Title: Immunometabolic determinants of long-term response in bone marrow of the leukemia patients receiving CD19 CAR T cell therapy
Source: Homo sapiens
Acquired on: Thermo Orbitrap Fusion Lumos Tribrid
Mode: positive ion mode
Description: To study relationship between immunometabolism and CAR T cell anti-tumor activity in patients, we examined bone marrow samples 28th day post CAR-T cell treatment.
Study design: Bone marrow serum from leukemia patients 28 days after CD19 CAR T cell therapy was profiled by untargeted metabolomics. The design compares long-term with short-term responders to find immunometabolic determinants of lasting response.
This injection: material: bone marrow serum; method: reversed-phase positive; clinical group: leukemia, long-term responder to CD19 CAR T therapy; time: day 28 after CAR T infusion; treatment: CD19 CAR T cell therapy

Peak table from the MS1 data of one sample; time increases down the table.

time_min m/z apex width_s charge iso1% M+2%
0.99 599.0016 2.6e6 6 - - -
0.99 929.4876 2.4e6 3 - - -
0.99 532.8950 2.3e6 5 - - -
0.99 609.3710 2.3e6 4 2 74 -
0.99 1085.2818 2.3e6 3 2 72 -
0.99 718.9195 2.2e6 4 - - -
0.99 1024.7803 2.2e6 3 - - -
0.99 666.9887 2.2e6 6 - - -
0.99 1194.7483 2.1e6 3 - - -
0.99 1322.7355 2.1e6 4 - - -
0.99 616.8565 2.1e6 4 - - -
0.99 854.8935 2.0e6 4 - - -
0.99 1133.4495 2.0e6 4 - - -
0.99 463.0267 2.0e6 6 - - -
0.99 980.1366 1.9e6 3 - - -
0.99 1156.1122 1.8e6 4 - - -
0.99 1161.4360 1.8e6 3 - - -
0.99 1024.8618 1.8e6 3 - - -
0.99 1088.4586 1.8e6 4 - - -
0.99 1229.4236 1.7e6 3 - - -
0.99 957.4756 1.6e6 3 - - -
0.99 1281.2560 1.6e6 3 - - -
0.99 448.8870 1.5e6 4 - - -
0.99 1247.2631 1.5e6 3 - - -
0.99 1116.4460 1.4e6 4 - - -
0.99 1201.4367 1.4e6 4 - - -
0.99 100.7582 1.3e6 4 - - -
0.99 1003.1332 1.3e6 3 - - -
0.99 1153.2691 1.2e6 3 2 88 -
0.99 1160.7546 1.2e6 4 1 113 -
0.99 1224.0976 1.2e6 3 - - -
0.99 1356.7293 1.1e6 3 - - -
0.99 1255.2507 1.1e6 4 - - -
0.99 1030.7883 1.1e6 3 - - -
0.99 1262.7352 1.0e6 3 - - -
0.99 1066.1300 1.0e6 3 - - -
0.99 957.2947 9.8e5 3 2 123 -
0.99 719.3395 9.7e5 3 - - -
0.99 821.3196 9.0e5 2 - - -
0.99 108.3124 9.0e5 3 - - -
0.99 1071.4541 8.3e5 5 - - -
1.00 643.3649 3.2e6 4 2 68 -
1.00 244.9236 2.0e6 5 - - -
1.00 258.8994 1.3e6 5 - - -
1.00 380.8990 9.8e5 3 - - -
1.00 106.9505 9.7e5 4 - - -
1.01 219.0830 5.4e6 3 - - -
1.01 666.8276 4.8e6 2 - - -
1.01 310.9131 4.6e6 6 - - -
1.01 862.8019 4.4e6 2 - - -
1.01 802.8018 4.1e6 2 - - -
1.01 870.7891 3.8e6 2 - - -
1.01 197.1009 3.5e6 3 - - -
1.01 938.7769 3.1e6 2 - - -
1.01 174.9381 2.9e6 6 - - -
1.01 178.0588 1.9e6 4 - - -
1.02 188.1394 2.9e6 2 - - -
1.02 200.0407 2.6e6 3 - - -
1.02 174.1238 2.4e6 2 - - -
1.02 257.1625 1.7e6 8 - - -
1.03 150.0138 6.0e6 2 - - -
1.03 177.0247 4.1e6 2 - - -
1.03 156.0768 3.9e6 7 - - -
1.03 170.0924 2.1e6 3 - - -
1.03 155.0427 1.9e6 2 - - -
1.03 189.1347 1.7e6 2 - - -
1.03 306.9773 1.4e6 3 - - -
1.04 169.9857 5.6e6 2 - - -
1.04 151.0478 3.6e6 2 - - -
1.04 198.8621 3.2e6 2 - - -
1.04 196.8650 3.1e6 2 - - -
1.04 306.9577 3.1e6 2 - - -
1.04 152.0318 2.9e6 2 - - -
1.04 364.9160 2.5e6 2 - - -
1.04 366.9131 2.3e6 2 - - -
1.04 308.9548 2.0e6 2 - - -
1.04 241.0312 1.9e6 2 - - -
1.04 105.1103 1.7e6 2 - - -
1.04 139.9821 1.5e6 3 - - -
1.04 138.9064 1.3e6 2 - - -
1.05 164.0291 5.5e6 2 - - -
1.05 142.0474 1.2e6 2 - - -
1.05 143.9880 1.2e6 3 - - -
1.05 132.0654 1.1e6 2 - - -
1.05 492.8452 9.5e5 3 - - -
1.06 192.0242 5.2e6 3 - - -
1.06 170.0422 4.3e6 2 - - -
1.06 214.0061 3.9e6 3 1 5 -
1.06 271.9647 2.5e6 3 - - -
1.06 372.0870 9.1e5 2 - - -
1.06 273.9617 8.2e5 3 - - -
1.07 136.0479 5.3e6 2 1 5 -
1.07 261.0109 4.9e6 4 1 9 32
1.07 176.1028 3.0e6 2 - - -
1.07 198.0848 2.9e6 3 1 8 -
1.07 318.9696 2.6e6 4 1 10 68
1.07 159.0763 2.4e6 2 - - -
1.07 227.1250 2.2e6 2 - - -
1.07 499.0326 2.0e6 3 1 12 62
1.07 376.9279 1.9e6 4 - - -
1.07 441.0741 1.7e6 3 - - -
1.07 378.9250 1.6e6 4 - - -
1.07 220.0667 1.3e6 2 - - -
1.07 316.1112 1.1e6 2 - - -
1.08 280.0916 3.0e6 2 1 8 -
1.08 219.0265 2.9e6 5 1 5 -
1.08 325.1125 2.3e6 3 1 13 -
1.08 127.0387 1.7e6 2 1 6 -
1.08 198.0970 1.3e6 3 - - -
1.08 405.0502 8.2e5 2 - - -
1.09 252.1075 2.5e6 3 1 9 -
1.09 274.0894 2.5e6 3 1 8 -
1.09 187.0711 1.1e6 2 - - -
1.09 227.0637 9.4e5 3 - - -
1.09 296.0715 8.1e5 2 - - -
1.10 145.0470 4.2e6 3 1 4 -
1.10 140.0680 2.6e6 2 - - -
1.10 309.1292 2.0e6 3 - - -
1.10 331.1109 1.0e6 3 - - -
1.11 203.1499 2.7e6 2 1 8 -
1.11 154.0585 8.6e5 2 - - -
1.11 370.0735 8.6e5 3 - - -
1.12 365.1052 1.6e6 3 1 14 -
1.13 181.0083 1.8e6 3 - - -
1.13 141.0657 1.2e6 2 - - -
1.13 173.0420 8.3e5 5 - - -
1.13 138.0549 2.5e6 2 1 16 -
1.14 276.1189 2.0e6 3 1 13 -
1.14 298.1011 9.7e5 3 1 14 -
1.15 160.0344 4.2e6 2 1 7 -
1.18 150.9977 1.1e6 3 - - -
1.19 131.0814 1.4e6 2 - - -
1.19 339.9961 1.3e6 3 - - -
1.19 341.9940 1.2e6 3 1 13 -
1.19 310.1135 1.1e6 3 1 13 -
1.19 134.0270 8.9e5 3 - - -
1.20 246.0908 3.6e6 2 1 9 4
1.20 373.0985 3.5e6 27 - - -
1.20 296.0469 2.9e6 3 1 10 34
1.20 223.0638 1.6e6 33 - - -
1.20 268.2455 1.4e6 20 - - -
1.20 153.1274 8.4e5 20 - - -
1.21 175.1078 1.3e6 3 - - -
1.22 229.1184 2.3e6 3 1 10 -
1.27 114.0662 9.2e5 13 - - -
1.28 146.0811 5.5e6 3 1 6 -
1.28 138.9860 8.3e5 3 - - -
1.29 147.0763 8.1e5 11 - - -
1.29 278.1235 1.0e6 3 - - -
1.29 130.0498 9.0e5 7 - - -
1.31 249.1082 9.2e5 3 1 11 -
1.31 153.9978 8.9e5 6 - - -
1.31 116.9661 3.0e6 5 - - -
1.31 158.0028 1.0e6 7 - - -
1.32 141.9586 2.0e6 7 - - -
1.32 113.9636 1.1e6 5 - - -
1.32 178.9928 9.3e5 4 - - -
1.33 277.1031 1.5e6 3 1 12 -
1.33 138.9859 9.0e5 7 - - -
1.34 448.1676 1.4e6 2 - - -
1.34 137.9868 1.1e6 10 - - -
1.35 334.1246 1.0e6 3 - - -
1.35 217.1296 9.0e5 3 - - -
1.36 414.3419 1.2e6 3 - - -
1.36 317.2116 1.2e6 3 - - -
1.36 482.2860 1.0e6 3 - - -
1.36 192.0325 9.1e5 6 - - -
1.36 139.0501 8.3e5 3 - - -
1.37 170.1003 4.3e6 4 - - -
1.37 438.3222 2.6e6 3 1 26 -
1.37 420.3118 1.3e6 2 - - -
1.37 460.3041 1.3e6 2 - - -
1.37 335.1749 1.2e6 3 - - -
1.37 132.1018 1.2e6 3 - - -
1.37 313.1929 1.0e6 3 - - -
1.37 429.3064 8.3e5 3 - - -
1.38 430.2719 1.5e6 3 - - -
1.39 140.0681 1.5e6 3 - - -
1.39 269.1245 1.3e6 3 - - -
1.39 162.0501 1.1e6 3 - - -
1.41 203.1390 2.1e6 3 - - -
1.42 186.1126 4.0e6 3 1 10 -
1.42 116.0706 1.4e6 7 - - -
1.43 219.0977 2.4e6 3 1 8 -
1.43 189.0734 1.2e6 3 - - -
1.43 181.0530 1.1e6 3 - - -
1.44 355.0699 5.8e6 30 1 29 16
1.44 245.0768 3.8e6 3 - - -
1.44 189.1234 2.6e6 2 1 9 -
1.44 209.0556 2.2e6 2 1 9 -
1.44 138.9859 1.4e6 4 - - -
1.44 140.9820 1.2e6 4 1 12 -
1.44 155.0451 8.4e5 3 - - -
1.45 116.9661 4.2e6 6 - - -
1.45 148.0968 3.1e6 3 1 7 -
1.45 167.9770 1.7e6 6 - - -
1.45 137.9868 1.5e6 4 - - -
1.45 141.9784 1.4e6 6 - - -
1.45 158.0028 1.3e6 4 - - -
1.45 186.9563 1.2e6 6 - - -
1.45 125.9865 1.1e6 3 - - -
1.46 158.9613 4.9e6 6 1 3 -
1.46 141.9585 2.8e6 5 - - -
1.46 125.9864 1.0e6 7 - - -
1.46 269.0743 1.2e6 2 - - -
1.47 444.9962 1.1e6 3 - - -
1.47 267.9524 8.6e5 2 - - -
1.48 191.0175 5.6e6 2 - - -
1.48 266.9840 5.0e6 3 - - -
1.48 390.9831 4.1e6 2 - - -
1.48 170.0325 3.7e6 3 - - -
1.48 144.1018 2.7e6 3 - - -
1.48 398.9912 2.2e6 2 - - -
1.48 388.2304 2.1e6 2 - - -
1.48 194.6187 1.7e6 3 - - -
1.48 389.9752 1.5e6 2 - - -
1.48 152.0090 1.3e6 2 - - -
1.48 375.0106 1.3e6 2 - - -
1.48 141.0406 1.3e6 3 - - -
1.48 145.0495 1.1e6 10 - - -
1.48 126.0297 1.1e6 2 - - -
1.49 677.2371 4.9e6 2 - - -
1.49 393.0160 4.7e6 3 1 17 -
1.49 185.0306 3.9e6 3 - - -
1.49 104.0528 3.8e6 2 - - -
1.49 166.0724 3.0e6 2 - - -
1.49 561.0441 2.1e6 2 - - -
1.49 252.1681 1.8e6 2 - - -
1.49 224.1733 1.7e6 2 - - -
1.49 119.0352 1.6e6 2 - - -
1.49 282.1198 1.5e6 2 - - -
1.49 142.0246 1.4e6 3 - - -
1.49 158.1175 1.4e6 2 - - -
1.49 563.1943 1.3e6 2 - - -
1.49 286.0970 1.3e6 2 - - -
1.49 310.1714 1.1e6 2 - - -
1.49 258.1787 1.1e6 2 - - -
1.49 228.1684 9.8e5 2 - - -
1.49 402.0107 9.5e5 3 - - -
1.49 357.9844 8.7e5 3 - - -
1.49 413.0221 8.7e5 3 - - -
1.49 110.0349 8.4e5 2 - - -
1.50 229.1548 6.0e6 2 - - -
1.50 138.0427 5.4e6 2 - - -
1.50 148.0427 2.3e6 3 1 14 -
1.50 273.0843 2.0e6 2 - - -
1.50 295.0664 1.3e6 2 - - -
1.50 174.9915 1.3e6 4 - - -
1.50 361.0260 9.7e5 2 - - -
1.50 158.1539 9.5e5 4 - - -
1.51 233.9823 5.0e6 4 - - -
1.51 313.0240 4.4e6 3 - - -
1.51 314.0233 4.0e6 3 - - -
1.51 205.0287 3.2e6 4 1 7 -
1.51 142.9818 3.0e6 5 - - -
1.51 113.9636 2.2e6 9 - - -
1.51 244.9939 1.9e6 4 - - -
1.51 130.9664 1.5e6 4 - - -
1.51 216.9988 8.7e5 3 - - -
1.51 190.9832 8.4e5 5 - - -
1.52 141.9586 2.9e6 11 - - -
1.52 188.9874 2.4e6 5 - - -
1.52 128.9507 2.2e6 4 - - -
1.52 270.9928 2.1e6 4 - - -
1.52 215.0030 1.2e6 4 - - -
1.52 168.9815 1.2e6 5 - - -
1.52 125.9862 1.2e6 10 - - -
1.52 140.9869 1.1e6 4 - - -
1.52 169.9806 9.4e5 5 - - -
1.52 171.9765 8.1e5 4 - - -
1.53 135.0029 1.3e6 4 - - -
1.55 421.0398 2.0e6 3 1 21 8
1.56 340.0026 1.8e6 5 1 10 -
1.56 349.0183 1.3e6 6 1 17 45
1.56 131.0306 8.7e5 2 - - -
1.57 138.9859 1.8e6 4 - - -
1.57 141.0150 1.2e6 3 1 18 -
1.58 437.0283 3.3e6 5 - - -
1.58 446.0231 2.3e6 5 1 35 -
1.58 241.0234 1.3e6 6 - - -
1.58 459.0102 8.5e5 6 1 27 -
1.58 417.0699 8.3e5 5 - - -
1.58 292.0055 8.3e5 6 - - -
1.59 187.0714 4.0e6 3 1 10 -
1.59 287.6511 3.7e6 3 2 24 -
1.59 278.6455 2.0e6 3 2 24 -
1.59 179.0489 1.2e6 6 - - -
1.59 197.0594 1.2e6 6 - - -
1.59 469.8365 1.1e6 2 - - -
1.59 295.9766 1.1e6 7 - - -
1.59 139.0026 1.0e6 5 - - -
1.59 469.6359 9.3e5 2 - - -
1.60 210.0608 2.7e6 5 1 9 -
1.60 129.0182 1.6e6 5 - - -
1.60 132.0370 1.2e6 4 - - -
1.60 131.0308 1.1e6 4 - - -
1.60 126.0914 9.1e5 13 - - -
1.61 523.9830 2.4e6 2 - - -
1.61 523.7325 2.3e6 2 2 73 -
1.62 433.0032 3.2e6 5 1 18 -
1.62 441.9981 1.9e6 5 1 36 -
1.62 138.9860 1.8e6 6 - - -
1.62 509.8524 1.1e6 2 - - -
1.62 160.1081 1.0e6 2 - - -
1.62 247.0076 1.0e6 7 - - -
1.62 123.0804 9.0e5 5 - - -
1.62 130.0079 8.4e5 9 - - -
1.62 428.9781 8.3e5 5 1 20 -
1.63 140.9820 1.5e6 7 1 14 -
1.63 241.1548 1.2e6 7 - - -
1.64 248.1493 1.5e6 3 - - -
1.64 148.0967 1.4e6 2 - - -
1.64 194.1176 1.2e6 4 - - -
1.64 129.0522 1.2e6 2 - - -
1.64 124.0468 8.1e5 2 - - -
1.65 118.0649 2.0e6 2 1 15 -
1.65 137.0595 1.7e6 2 - - -
1.65 266.1700 1.6e6 2 - - -
1.65 202.1186 1.3e6 4 - - -
1.66 121.0648 4.5e6 3 1 7 -
1.66 113.0345 3.5e6 3 - - -
1.66 204.0631 2.7e6 3 - - -
1.66 363.1553 1.9e6 2 - - -
1.66 183.0787 9.3e5 3 - - -
1.66 109.0648 9.0e5 2 - - -
1.66 107.0490 8.4e5 3 - - -
1.67 288.1896 4.4e6 2 1 14 -
1.67 227.9984 2.1e6 3 - - -
1.67 367.0251 1.4e6 2 - - -
1.67 344.1340 1.2e6 4 1 20 -
1.67 152.0318 1.1e6 3 - - -
1.67 502.0937 1.1e6 2 - - -
1.67 326.1236 8.8e5 4 - - -
1.69 118.0862 8.9e5 11 - - -
1.69 126.0913 8.8e5 3 - - -
1.72 167.9770 3.5e6 14 - - -
1.72 140.9820 2.1e6 5 - - -
1.72 125.9862 1.2e6 7 - - -
1.72 130.0079 1.1e6 5 - - -
1.72 146.0812 1.0e6 3 - - -
1.73 217.1047 1.1e6 22 1 9 -
1.74 138.9860 2.4e6 12 - - -
1.74 190.9931 1.9e6 11 - - -
1.74 162.9981 1.6e6 20 - - -
1.74 130.0079 1.1e6 7 - - -
1.74 137.0458 9.5e5 7 - - -
1.75 137.9869 2.7e6 17 - - -
1.75 140.9820 2.0e6 10 1 9 -
1.76 322.0770 1.1e6 4 1 11 -
1.77 171.1128 3.5e6 3 1 9 -
1.77 126.0913 8.5e5 9 - - -
1.79 175.1078 1.2e6 3 - - -
1.79 196.1783 8.1e5 3 - - -
1.80 283.0577 5.0e6 3 1 8 -
1.80 202.9968 3.7e6 5 1 3 13
1.80 316.0329 1.8e6 4 - - -
1.80 267.0802 1.5e6 3 1 15 15
1.80 305.0428 1.4e6 3 - - -
1.80 244.0234 1.3e6 6 - - -
1.80 306.0422 1.3e6 3 - - -
1.80 226.0129 1.1e6 5 - - -
1.80 167.0228 1.0e6 3 - - -
1.80 218.0050 9.8e5 4 - - -
1.80 287.0795 9.1e5 3 - - -
1.80 201.9905 8.9e5 4 - - -
1.80 329.0199 8.5e5 4 1 14 -
1.81 420.0742 2.1e6 3 1 18 -
1.81 405.1096 1.6e6 3 1 15 -
1.81 202.0325 1.6e6 6 - - -
1.81 429.0898 1.1e6 3 1 17 -
1.81 128.9507 1.0e6 2 - - -
1.81 299.0302 9.4e5 3 - - -
1.86 137.9869 2.8e6 4 - - -
1.86 125.9862 1.0e6 2 - - -
1.91 140.9820 2.1e6 10 1 9 9
1.92 138.9860 2.6e6 10 - - -
1.93 128.9508 1.2e6 9 - - -
1.95 113.9636 2.1e6 12 - - -
1.95 130.0080 1.2e6 7 - - -
1.96 126.1365 2.5e6 6 - - -
1.96 125.9862 1.5e6 6 1 4 -
1.97 126.0913 8.8e5 12 - - -
1.99 137.9869 2.9e6 14 - - -
1.99 128.9508 1.2e6 6 - - -
1.99 130.9665 8.3e5 9 - - -
2.00 141.9585 3.1e6 19 - - -
2.00 113.9636 2.1e6 10 - - -
2.02 240.0728 9.1e5 5 1 9 -
2.03 184.9925 1.2e6 5 - - -
2.07 133.0988 8.5e5 4 - - -
2.07 154.0838 8.2e5 4 - - -
2.11 140.9819 2.0e6 5 - - -
2.13 167.1630 3.6e6 5 1 7 -
2.13 130.9666 8.3e5 5 - - -
2.15 141.9585 3.4e6 6 - - -
2.15 133.1052 1.5e6 3 - - -
2.15 128.9508 1.2e6 13 - - -
2.16 140.9820 2.3e6 6 1 8 -
2.16 113.9636 2.1e6 6 - - -
2.20 125.9862 1.6e6 6 - - -
